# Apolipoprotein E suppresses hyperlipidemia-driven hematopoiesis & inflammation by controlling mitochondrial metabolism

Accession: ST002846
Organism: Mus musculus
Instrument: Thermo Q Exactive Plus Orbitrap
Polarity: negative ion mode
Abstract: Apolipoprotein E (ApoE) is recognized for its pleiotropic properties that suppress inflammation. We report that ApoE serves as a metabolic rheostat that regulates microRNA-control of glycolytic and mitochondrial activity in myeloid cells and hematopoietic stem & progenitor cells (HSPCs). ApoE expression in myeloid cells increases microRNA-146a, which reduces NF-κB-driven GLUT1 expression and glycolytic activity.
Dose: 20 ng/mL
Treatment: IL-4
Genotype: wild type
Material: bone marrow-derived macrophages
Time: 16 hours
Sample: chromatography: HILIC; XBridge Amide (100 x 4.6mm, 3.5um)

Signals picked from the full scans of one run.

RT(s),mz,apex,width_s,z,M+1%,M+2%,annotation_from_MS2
582,731.0167,1.7e6,49,-,-,-,
584,190.0158,7.1e6,16,1,5,4,
584,108.0125,3.6e6,16,-,-,-,
584,580.0605,2.4e6,18,-,-,-,
584,662.0647,2.1e6,18,1,21,-,
584,272.0188,1.9e6,16,-,-,-,
584,518.0281,1.6e6,18,1,17,-,
585,141.0803,2.5e6,44,-,-,-,
587,141.1915,4.4e6,10,1,4,-,
589,170.0438,2.1e7,16,1,5,-,
589,286.0606,7.1e6,10,1,8,5,
589,334.0502,5.4e6,16,1,10,-,
589,416.0535,4.7e6,16,1,12,-,
589,252.0468,4.3e6,16,1,8,-,
589,498.0562,3.4e6,18,1,17,-,
589,294.0686,2.1e6,18,-,-,-,
589,141.0637,1.6e6,8,-,-,-,
589,458.0752,1.5e6,18,-,-,-,
589,308.0424,1.5e6,8,-,-,-,
590,88.0407,1.4e7,15,1,3,-,
590,141.0115,5.7e6,24,-,-,-,
590,118.0511,4.9e6,5,-,-,-,
590,130.0624,2.7e6,16,-,-,-,
592,212.0656,5.6e6,18,1,8,-,
593,141.0244,4.8e6,42,-,-,-,
593,376.0722,2.2e6,18,-,-,-,
593,141.0260,1.7e6,96,-,-,-,
595,116.9726,1.0e7,10,-,-,-,
595,156.9910,5.1e6,59,-,-,-,
595,282.0574,3.1e6,13,1,11,-,
595,364.0609,2.8e6,13,1,10,-,
595,238.9942,1.7e6,52,-,-,-,
597,200.0543,1.8e7,13,1,6,-,
597,118.0511,1.0e7,11,1,4,-,
597,446.0641,2.2e6,13,1,11,-,
597,528.0667,1.6e6,13,1,15,-,
598,140.8417,2.7e6,26,-,-,-,
598,140.9535,2.4e6,11,-,-,-,
603,116.9726,9.8e6,8,-,-,-,
603,141.0113,5.5e6,21,-,-,-,
603,140.9716,2.1e6,21,-,-,-,
603,61.2282,1.9e6,10,-,-,-,
606,60.0171,3.9e6,10,-,-,-,
606,141.0617,2.1e6,20,-,-,-,
608,119.0351,7.9e6,67,-,-,-,
610,116.9726,8.6e6,21,-,-,-,
610,140.9556,2.4e6,23,-,-,-,
611,143.0212,5.8e6,152,-,-,-,
613,141.0228,5.8e6,150,-,-,-,
615,140.9722,2.2e6,31,-,-,-,
615,402.0377,1.4e6,15,1,13,-,
616,170.0437,6.3e6,16,-,-,-,
616,320.0345,1.8e6,13,1,12,-,
616,334.0501,1.7e6,16,1,12,-,
616,484.0407,1.5e6,13,-,-,-,
618,156.0280,5.0e6,15,1,6,-,
618,74.0249,2.0e6,16,-,-,-,
619,60.0171,4.0e6,20,-,-,-,
619,118.9697,2.8e6,65,-,-,-,
621,141.0112,6.0e6,34,-,-,-,
621,119.0171,2.3e6,75,-,-,-,
621,141.0616,2.0e6,6,-,-,-,
623,88.0407,7.1e6,42,-,-,-,C3H6NO2-
626,309.0684,1.5e7,13,1,8,2,
626,391.0718,1.2e7,16,1,11,2,
626,473.0748,8.1e6,16,1,15,4,
626,555.0792,5.2e6,16,1,18,5,
626,127.0515,4.1e6,15,1,3,-,
626,637.0837,3.9e6,16,1,26,-,
626,719.0882,2.8e6,15,1,19,-,
626,313.1132,1.4e6,13,-,-,-,
628,145.0620,4.4e7,15,1,6,1,
628,227.0652,4.2e7,16,1,7,1,
628,316.1172,3.6e6,15,-,-,-,
628,398.1205,1.9e6,15,-,-,-,
629,128.0355,2.1e6,20,-,-,-,C5H6NO3-
634,141.0821,2.1e6,7,-,-,-,
636,117.0195,1.2e7,8,1,4,-,C4H5O4-
636,186.0386,5.9e6,16,1,4,-,
636,221.0046,5.2e6,8,1,8,10,
636,199.0227,3.2e6,8,-,-,-,
636,303.0079,3.1e6,8,-,-,-,
636,154.0625,2.2e6,20,-,-,-,C6H8N3O2-
636,104.0354,2.0e6,15,-,-,-,
636,131.0351,1.8e6,10,-,-,-,
636,385.0113,1.7e6,8,1,16,-,
639,141.0629,2.0e6,7,-,-,-,
639,141.0375,1.6e6,13,-,-,-,
641,141.0113,7.2e6,41,-,-,-,
642,140.9533,2.8e6,54,-,-,-,
644,60.0171,4.0e6,42,-,-,-,
644,140.9976,1.5e6,24,-,-,-,
649,141.1920,4.0e6,16,-,-,-,
650,214.0489,6.9e6,15,1,7,-,
650,141.0802,2.9e6,11,-,-,-,
650,296.0521,2.7e6,13,1,10,-,
650,61.2283,2.1e6,24,-,-,-,
650,838.0515,1.7e6,33,-,-,-,
652,141.0171,8.2e8,140,1,4,-,
652,223.0202,1.8e8,147,1,7,1,
652,116.9728,6.1e6,7,-,-,-,
652,307.0278,3.3e6,145,-,-,-,
654,119.0351,6.8e6,18,-,-,-,
654,140.9550,2.1e6,10,-,-,-,
654,305.0052,1.5e6,143,-,-,-,
655,141.0815,2.7e6,11,-,-,-,
659,140.9984,1.5e6,28,-,-,-,
664,414.0379,7.1e6,13,1,11,-,
664,578.0450,6.2e6,15,1,15,4,
664,141.1914,4.4e6,11,-,-,-,
665,146.0460,3.2e7,13,1,5,1,
665,250.0312,1.4e7,13,1,7,-,
665,228.0492,9.2e6,13,1,8,-,
665,332.0346,8.9e6,13,1,10,-,
665,168.0281,8.1e6,13,1,6,-,
665,660.0493,3.9e6,15,1,20,6,
665,742.0537,3.2e6,15,1,18,-,
665,128.0355,2.4e6,15,-,-,-,
665,140.9720,2.1e6,29,-,-,-,
665,824.0581,1.4e6,13,1,30,-,
667,496.0407,5.7e6,15,1,13,-,
672,116.9726,5.7e6,31,-,-,-,
672,141.0813,2.4e6,11,-,-,-,
673,141.0630,2.0e6,11,-,-,-,
673,61.2283,1.9e6,23,-,-,-,
673,124.0017,1.7e6,139,-,-,-,
675,140.9729,1.8e6,11,-,-,-,
677,141.0118,5.3e6,26,-,-,-,
677,141.0611,1.7e6,13,-,-,-,
678,133.0144,3.9e6,7,1,10,4,C4H5O5-
680,482.0251,3.2e6,8,1,15,-,
680,564.0294,2.1e6,7,1,20,-,
680,236.9994,2.0e6,8,1,5,-,
680,646.0339,1.7e6,7,1,14,-,
681,236.0154,1.7e7,10,1,7,1,
681,179.0564,1.4e7,15,1,6,1,
681,318.0188,8.5e6,10,1,9,2,
681,400.0222,5.0e6,10,1,10,-,
681,154.0123,1.5e6,10,-,-,-,
683,132.0305,8.3e7,11,1,4,1,C4H7NO4 [M-H]-
683,239.0774,2.6e7,15,1,8,1,C8H15O8-
683,214.0336,1.3e7,10,1,5,-,
683,133.0145,1.1e7,8,1,4,-,
683,179.0384,7.8e6,21,1,4,-,
683,119.0172,5.9e6,26,1,4,4,
683,265.0751,5.1e6,23,-,-,-,
683,301.0520,4.4e6,18,1,7,30,
683,221.0309,3.3e6,20,-,-,-,
683,287.0499,1.6e6,8,-,-,-,
683,309.0321,1.6e6,8,1,9,-,
683,331.0141,1.5e6,8,1,9,-,
685,88.0407,6.4e6,15,1,3,-,
685,215.0328,1.6e6,12,-,-,-,
690,89.0248,6.1e6,15,-,-,-,
690,60.0171,4.3e6,12,-,-,-,
690,308.0991,1.5e6,12,1,16,-,
700,247.0938,1.6e6,12,1,10,-,
703,179.0384,4.5e6,39,-,-,-,
703,321.1309,1.8e6,15,1,14,2,
705,89.0248,7.6e6,20,-,-,-,C3H5O3-
705,88.0408,5.5e6,17,-,-,-,
705,128.0356,2.0e6,31,-,-,-,C5H6NO3-
706,60.0171,4.0e6,7,1,2,-,
706,225.0996,2.3e6,15,1,9,-,
710,88.9884,3.6e6,7,1,2,-,
711,89.0248,8.2e6,7,-,-,-,
711,156.9911,7.0e6,234,-,-,-,
711,307.1151,6.8e6,13,1,11,2,
713,171.0067,3.7e6,12,1,3,-,
721,128.0355,1.9e6,12,-,-,-,C5H6NO3-
725,173.0045,2.6e6,42,1,3,33,
726,119.0351,1.2e7,228,-,-,-,
726,89.0248,8.4e6,17,-,-,-,C3H5O3-
730,662.1050,4.2e6,10,1,25,6,
732,89.0248,8.3e6,12,-,-,-,
732,323.0292,6.2e6,10,1,9,2,
732,60.0171,4.0e6,19,1,2,-,
732,133.0145,3.2e6,14,-,-,-,C4H5O5-
732,172.9582,3.0e6,31,-,-,-,
733,606.0758,3.1e6,10,1,19,5,
733,302.5340,2.0e6,10,2,23,-,
742,60.0172,3.7e6,7,-,-,-,
749,96.9601,8.1e6,5,-,-,-,
749,208.9349,2.8e6,24,-,-,-,
750,133.0145,3.4e7,7,1,4,1,
750,89.0248,8.0e6,19,-,-,-,
750,88.9884,6.6e6,5,-,-,-,
750,203.0565,5.4e6,7,-,-,-,
750,219.0513,3.7e6,5,-,-,-,
750,147.0301,1.9e6,7,-,-,-,C5H7O5-
750,163.0251,1.6e6,7,-,-,-,
750,247.0462,1.6e6,5,-,-,-,
752,134.8949,3.6e6,8,-,-,-,
752,613.1439,1.6e6,10,1,25,7,
754,89.0249,7.8e6,7,-,-,-,
754,174.9377,6.8e6,10,-,-,-,
754,178.9635,3.6e6,12,1,2,4,
754,65.0145,1.5e6,72,-,-,-,
755,96.9601,9.0e7,8,1,0,5,
755,216.9096,3.4e6,8,-,-,-,
